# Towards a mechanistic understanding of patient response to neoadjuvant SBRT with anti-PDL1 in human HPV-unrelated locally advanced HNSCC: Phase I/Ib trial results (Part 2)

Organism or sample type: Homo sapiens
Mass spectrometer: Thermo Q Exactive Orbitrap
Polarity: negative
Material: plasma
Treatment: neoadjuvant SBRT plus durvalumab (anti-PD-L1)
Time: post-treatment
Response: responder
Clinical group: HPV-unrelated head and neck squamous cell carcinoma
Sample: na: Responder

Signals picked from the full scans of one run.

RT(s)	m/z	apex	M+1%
105	159.102	6.1e5	-
105	212.979	5.9e5	-
105	107.048	4.0e5	-
105	270.171	3.9e5	-
105	157.122	2.6e5	-
105	185.074	2.2e5	-
105	368.135	1.8e6	20
105	255.630	6.4e5	25
105	149.060	5.0e5	-
105	229.144	2.8e5	-
105	280.622	2.2e5	-
106	199.006	9.2e5	11
106	171.102	9.7e5	9
106	115.075	8.7e5	6
106	245.012	5.1e5	-
106	201.022	3.9e5	9
106	217.017	2.6e5	-
106	299.111	1.9e6	13
106	471.208	1.4e6	26
106	267.100	1.0e6	9
106	289.082	4.3e5	-
106	71.048	3.2e5	-
107	116.927	1.3e6	-
107	221.121	6.8e5	-
107	221.081	4.2e5	12
107	206.942	3.9e5	-
107	375.097	3.0e5	-
107	464.301	2.8e5	29
107	443.156	2.4e5	-
107	211.024	1.3e6	12
107	361.082	5.8e5	19
107	243.123	5.8e5	14
107	183.065	4.1e5	-
108	285.083	3.1e6	-
108	174.955	2.5e6	3
108	188.971	2.2e6	4
108	202.987	1.9e6	5
108	217.002	1.3e6	6
108	381.154	8.3e5	18
108	99.018	4.8e5	4
